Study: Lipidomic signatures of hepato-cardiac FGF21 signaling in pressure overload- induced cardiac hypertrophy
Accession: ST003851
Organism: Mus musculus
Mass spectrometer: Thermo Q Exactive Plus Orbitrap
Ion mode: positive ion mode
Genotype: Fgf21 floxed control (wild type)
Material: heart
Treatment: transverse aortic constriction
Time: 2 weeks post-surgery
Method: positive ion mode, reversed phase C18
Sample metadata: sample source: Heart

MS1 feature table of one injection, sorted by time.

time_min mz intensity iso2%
10.58 804.6599 2.5e5 -
10.59 846.5978 5.2e5 -
10.59 700.5878 2.6e5 -
10.59 313.2732 1.8e5 -
10.59 742.6354 1.0e5 -
10.59 685.5502 7.3e4 -
10.60 768.5885 7.4e5 -
10.60 686.5723 6.3e5 11
10.60 820.5231 9.3e4 -
10.60 641.5143 8.5e4 -
10.60 857.5851 7.7e4 -
10.62 663.4962 6.2e5 7
10.62 679.4699 1.9e5 -
10.65 169.1697 1.1e6 -
10.65 178.1588 1.6e5 -
10.65 300.2011 1.4e5 -
10.67 210.1962 1.4e5 -
10.68 371.2803 1.7e5 -
10.68 460.2684 1.3e5 -
10.68 706.5385 1.1e5 -
10.68 211.1934 9.8e4 -
10.68 851.6178 8.7e4 -
10.69 676.5283 8.4e5 8
10.69 741.5558 3.3e5 25
10.69 768.6352 1.8e5 -
10.69 195.1226 1.4e5 -
10.69 872.6142 1.3e5 -
10.69 476.3213 6.8e4 -
10.69 814.5357 6.7e4 -
10.71 856.5821 1.4e5 -
10.71 698.5100 9.3e4 -
10.71 836.5438 6.9e4 -
10.72 164.1432 4.2e5 -
10.72 660.5575 2.3e5 -
10.72 162.0759 2.2e5 -
10.74 473.2645 1.0e5 -
10.75 225.2089 1.2e5 -
10.77 388.2686 1.2e5 -
10.78 362.2529 1.1e5 -
10.80 754.5756 6.9e5 12
10.80 800.5577 4.2e5 -
10.80 884.6136 1.3e5 -
10.80 804.5523 9.9e4 -
10.80 764.5598 9.4e4 -
10.80 416.3000 7.9e4 -
10.80 822.5387 7.0e4 -
10.82 578.5508 3.1e5 -
10.82 560.5401 1.7e5 -
10.82 302.1956 7.8e4 -
10.84 689.5119 2.4e5 -
10.84 828.5896 7.0e4 -
10.84 203.2228 7.0e4 -
10.85 185.9831 1.3e5 -
10.85 711.5673 1.1e5 -
10.85 705.4859 1.0e5 -
10.85 352.2323 9.3e4 -
10.85 288.1800 6.8e4 -
10.87 712.5876 3.3e5 -
10.87 726.6033 1.6e5 -
10.87 422.2742 7.7e4 -
10.89 684.5568 1.4e6 6
10.89 838.5330 1.6e5 -
10.89 748.6401 1.1e5 -
10.89 339.2888 9.8e4 -
10.90 816.5503 1.8e6 11
10.90 865.6479 1.3e5 -
10.90 851.4871 9.7e4 -
10.90 793.5403 8.7e4 -
10.92 224.1278 1.3e6 -
10.92 881.6737 4.0e5 16
10.92 804.5902 1.7e5 -
10.92 502.3156 1.7e5 -
10.92 832.5262 1.6e5 -
10.92 654.5543 1.6e5 -
10.92 942.6578 1.1e5 -
10.92 892.6527 8.9e4 -
10.92 420.2586 8.6e4 -
10.92 430.3885 7.5e4 -
10.94 194.1174 4.4e5 -
10.94 895.6897 2.4e5 -
10.94 747.6378 2.3e5 -
10.94 725.5287 1.5e5 -
10.94 374.2531 1.2e5 -
10.94 852.6194 1.0e5 -
10.95 1496.1036 2.7e5 31
10.95 784.5862 2.1e5 -
10.95 789.6486 1.1e5 -
10.95 416.2636 7.4e4 -
10.95 774.6458 7.2e4 -
10.95 803.6625 7.1e4 -
10.95 561.5240 6.8e4 -
10.97 629.5502 1.2e5 -
10.97 448.2899 8.5e4 -
10.97 306.1905 7.5e4 -
10.99 724.5250 3.5e5 -
10.99 780.5916 2.2e5 -
10.99 1472.1030 1.2e5 42
10.99 275.2769 7.6e4 -
11.00 732.5543 5.8e5 -
11.00 318.1905 1.4e5 -
11.00 830.6636 1.1e5 -
11.00 434.2744 9.3e4 -
11.00 376.2686 7.9e4 -
11.01 823.6400 7.0e5 -
11.01 738.5860 1.8e5 -
11.01 195.1225 1.5e5 -
11.01 857.6745 1.3e5 -
11.01 871.6898 7.4e4 -
11.01 832.6200 7.2e4 -
11.04 820.5848 6.1e5 -
11.04 418.2794 1.0e5 -
11.06 822.6364 1.4e6 -
11.06 171.1853 9.5e5 -
11.06 822.5986 4.9e5 -
11.06 858.6684 4.0e5 18
11.06 748.5650 2.8e5 -
11.06 240.2430 2.0e5 -
11.06 366.2480 1.1e5 -
11.06 1454.0932 1.1e5 -
11.06 214.2275 8.5e4 -
11.06 420.2950 8.2e4 -
11.06 358.2582 7.1e4 -
11.08 652.5510 6.8e5 -
11.08 848.6491 6.8e4 -
11.09 853.6782 1.5e5 -
11.09 767.6147 1.2e5 -
11.09 840.6664 9.5e4 -
11.09 678.5434 7.5e4 -
11.11 774.5402 1.3e6 -
11.11 611.5394 1.1e5 -
11.11 796.5235 1.1e5 -
11.11 502.2924 9.1e4 -
11.11 809.4768 7.5e4 -
11.11 478.3888 7.5e4 -
11.14 860.6138 3.9e5 -
11.14 195.1224 1.5e5 -
11.17 766.6108 2.2e5 -
11.17 484.2816 9.0e4 -
11.18 896.6844 4.7e5 18
11.20 513.8420 6.7e5 -
11.20 835.5873 1.2e5 -
11.24 863.6166 1.3e6 6
11.24 888.6463 1.1e6 19
11.24 793.6285 2.1e5 -
11.24 818.6923 1.3e5 -
11.24 784.6276 1.2e5 -
11.24 889.6277 1.1e5 -
11.24 879.6923 9.3e4 -
11.25 184.0731 1.7e6 -
11.25 920.6839 5.1e5 -
11.25 804.6259 4.4e5 -
11.25 730.5659 1.4e5 -
11.25 788.0963 1.1e5 -
11.26 684.2031 9.3e5 36
11.26 884.6127 4.2e5 -
11.26 195.1224 1.4e5 -
11.26 865.6775 1.2e5 -
11.26 906.6666 7.9e4 -
11.28 817.6905 2.3e5 -
11.28 741.6281 1.3e5 -
11.28 486.4066 1.2e5 -
11.28 577.5743 1.0e5 -
11.28 637.5564 6.7e4 -
11.29 804.5517 1.8e5 -
11.31 918.6861 1.0e5 -
11.31 782.1207 7.0e4 -
11.32 797.5918 3.5e5 -
11.32 723.1762 8.7e4 -
11.32 716.5956 8.0e4 -
11.33 800.5555 4.8e5 -
11.33 576.5710 2.4e5 -
11.33 804.5894 1.7e5 -
11.33 542.8837 1.0e5 -
11.33 732.5910 8.9e4 -
11.35 798.6354 1.5e5 -
11.35 195.1224 1.4e5 -
11.36 704.5596 4.9e5 -
11.36 808.5850 4.6e5 -
11.37 790.5735 5.3e5 -
11.37 805.5935 1.0e5 -
11.39 799.6390 8.9e4 -
11.39 802.5611 8.0e4 -
11.39 184.9854 7.7e4 -
11.41 809.5882 2.5e5 -
11.41 724.6087 1.3e5 -
11.41 783.1013 7.2e4 -
11.41 723.8444 6.7e4 -
11.42 542.6329 6.8e4 -
11.45 820.6529 1.1e6 -
11.45 852.5700 7.3e4 -
11.47 862.6135 3.9e5 -
11.47 806.6359 1.7e5 -
11.47 794.6027 1.4e5 -
11.47 895.7099 8.4e4 -
11.48 865.5235 7.6e4 -
11.49 721.5074 8.5e4 -
11.51 634.5404 4.6e5 10
11.51 822.6589 1.3e5 -
11.51 639.4956 7.5e4 -
11.52 869.5590 1.0e5 -
11.56 820.5840 8.5e5 -
11.56 798.0885 9.6e4 -
11.57 865.6508 5.6e5 -
11.57 786.5844 2.4e5 -
11.57 834.6345 7.2e4 -
11.59 184.0730 9.9e5 -
11.60 172.1523 7.6e4 -
11.62 768.5771 1.9e5 -
11.62 876.6478 9.5e4 -
11.65 750.5411 3.9e5 -
11.65 915.6637 1.0e5 -
11.65 1490.1494 9.7e4 58
11.65 815.6602 9.4e4 -
11.65 847.6525 9.3e4 -
11.67 833.6495 9.4e5 14
11.67 758.6056 2.5e5 -
11.67 1457.1096 1.3e5 -
11.67 587.5391 8.0e4 -
11.68 184.0730 1.7e6 -
11.68 572.3989 1.6e5 -
11.68 922.7300 9.2e4 -
11.70 914.6622 1.4e5 -
11.72 850.6307 9.6e5 -
11.72 660.5557 6.6e5 10
11.72 1456.1064 1.1e5 -
11.72 849.6778 7.5e4 -
11.72 829.1011 7.0e4 -
11.73 754.5748 1.5e6 11
11.73 814.6756 7.5e5 7
11.73 858.0932 1.5e5 -
11.73 572.7339 1.5e5 -
11.73 817.0754 1.2e5 -
11.73 823.6067 9.4e4 -
11.73 1222.9047 7.8e4 -
11.74 742.6111 3.9e5 -
11.74 832.6518 3.2e5 -
11.74 195.1223 1.7e5 -
11.74 460.2814 7.5e4 -
11.74 780.5539 7.5e4 -
11.76 786.6418 1.5e6 -
11.76 478.2920 7.2e4 -
11.77 799.6050 1.5e5 -
11.77 809.1145 1.2e5 -
11.77 1210.8777 1.1e5 -
11.77 889.7343 7.4e4 -
11.77 339.2885 7.2e4 -
11.77 788.3646 7.1e4 -
11.77 584.4725 6.8e4 -
11.77 828.5739 6.7e4 -
11.78 826.6302 7.5e5 -
11.78 197.2778 1.7e5 -
11.78 856.6398 1.3e5 -
11.78 432.2798 1.0e5 -
11.78 787.8842 8.1e4 -
11.78 1212.3822 7.9e4 -
11.78 197.2751 7.6e4 -
11.78 773.5898 6.7e4 -
11.80 817.5750 1.5e5 -
11.80 1204.3993 1.4e5 -
11.80 677.4651 8.7e4 -
11.80 905.6926 8.3e4 -
11.80 851.0671 8.2e4 -
11.80 816.0921 7.2e4 -
11.81 807.6320 9.5e5 13
11.81 766.5756 2.4e5 -
11.81 890.5397 8.2e4 -
11.81 1209.3961 8.1e4 -
11.81 1244.8723 7.2e4 -
11.81 872.5670 7.1e4 -
11.81 789.3343 6.9e4 -
11.81 879.5882 6.9e4 -
11.82 780.5920 1.5e6 13
11.82 827.6340 3.9e5 -
11.82 734.6058 2.8e5 -
11.82 550.6277 2.5e5 -
11.82 1211.8818 1.3e5 -
11.82 812.5547 8.5e4 -
11.82 809.6177 8.0e4 -
11.82 677.2144 7.0e4 -
11.84 790.5731 1.3e6 18
11.84 826.5710 4.5e5 -
11.84 811.0962 1.9e5 -
11.84 794.5692 1.4e5 -
11.84 195.1224 1.3e5 -
11.84 1203.9228 8.7e4 -
11.84 298.1855 7.2e4 -
11.84 808.0891 7.1e4 -
11.85 891.5375 1.5e5 -
11.87 735.6083 1.2e5 -
11.87 847.6532 1.2e5 -
11.88 921.7247 1.5e5 -
11.88 1240.8606 1.1e5 -
11.88 723.5108 7.4e4 -
11.90 183.0779 7.2e4 -
11.92 513.8420 2.9e5 -
11.92 568.5568 1.4e5 -
11.92 947.5901 1.3e5 -
11.92 655.5653 8.3e4 -
11.92 1240.3589 7.7e4 -
11.95 548.5397 1.0e6 9
11.95 848.6744 3.2e5 -
11.95 818.5647 2.9e5 -
11.95 588.5320 1.8e5 -
11.95 195.1223 1.2e5 -
11.95 751.8433 1.1e5 -
11.95 1376.1398 7.3e4 -
11.97 566.5503 1.7e6 -
11.97 686.5715 4.0e5 14
11.97 653.6554 1.6e5 -
11.97 667.6706 1.3e5 -
11.98 770.5703 5.9e5 12
11.98 846.5997 3.0e5 -
11.98 610.5881 1.2e5 -
11.98 564.3840 8.7e4 -
11.99 752.5108 1.1e5 -
11.99 624.6032 1.1e5 -
11.99 844.6049 7.8e4 -
12.01 195.1224 1.5e5 -
12.01 878.5856 1.4e5 -
12.01 896.5796 9.4e4 -
12.01 868.5569 7.0e4 -
12.04 842.5664 3.8e5 -
12.04 752.1771 1.5e5 -
12.08 895.5757 1.8e5 -
12.12 313.2732 2.3e5 -
12.12 823.6399 7.1e4 -
12.13 638.5720 1.6e5 -
12.13 337.2730 1.5e5 -
12.13 896.6844 8.0e4 -
12.14 615.4961 1.3e6 7
12.14 631.4699 2.8e5 -
12.14 860.6136 2.2e5 -
12.14 575.5035 1.1e5 -
12.14 652.5878 9.6e4 -
12.19 195.1226 1.6e5 -
12.19 886.6295 7.1e4 -
12.22 864.6474 9.7e5 16
12.24 730.5754 7.9e5 11
12.24 804.5904 2.5e5 -
12.27 872.6850 2.4e5 17
12.28 742.5364 2.1e5 -
12.28 805.5938 1.3e5 -
12.29 837.6177 4.4e5 -
12.29 852.5877 8.2e4 -
12.34 836.6140 8.7e5 -
12.34 823.6063 1.0e5 -
12.34 921.5918 6.7e4 -
12.40 778.5757 1.5e6 11
12.40 800.5568 1.9e5 -
12.40 178.1224 1.9e5 -
12.40 352.2325 1.0e5 -
12.43 195.1226 1.6e5 -
12.43 172.1886 1.2e5 -
12.45 657.4857 5.0e5 -
12.45 720.6504 1.7e5 -
12.45 339.2889 1.7e5 -
12.45 337.2731 1.5e5 -
12.45 619.5298 1.4e5 -
12.46 664.5876 3.7e5 -
12.46 678.6034 2.8e5 -
12.46 601.5192 1.4e5 -
12.46 663.5661 7.3e4 -
12.48 756.6355 4.1e5 14
12.48 876.6470 6.7e4 -
12.49 614.5486 1.2e6 9
12.49 650.6197 9.2e5 8
12.49 679.6715 6.2e5 10
12.49 693.6872 4.8e5 11
12.49 778.6167 3.9e5 15
12.49 795.6353 2.5e5 -
12.49 1233.0716 1.1e5 -
12.49 665.6556 9.3e4 -
12.51 651.6400 2.1e5 -
12.51 460.2686 1.2e5 -
12.51 738.6243 1.1e5 -
12.51 630.5223 9.3e4 -
12.52 636.6039 6.1e5 11
12.55 761.6537 1.2e6 11
12.56 808.5859 5.3e5 -
12.56 754.5752 4.8e5 12
12.56 284.2063 6.7e4 -
12.58 783.6360 1.5e5 -
12.58 618.5821 1.1e5 -
12.59 806.6427 6.8e4 -
12.61 890.6630 9.5e4 -
12.62 716.5593 1.2e5 -
12.62 316.2112 7.6e4 -
12.63 833.6740 1.6e5 -
12.63 195.1225 1.5e5 -
12.64 605.5507 2.1e5 -
12.64 1492.1310 1.4e5 35
12.64 847.6899 1.3e5 -
12.66 768.5520 1.4e6 10
12.66 790.5340 3.0e5 -
12.66 660.5567 1.4e5 -
12.69 846.6369 1.7e5 -
12.69 872.6530 8.6e4 -
12.77 700.5640 1.1e5 -
12.79 1359.8493 2.7e5 -
12.80 1337.8676 1.4e5 -
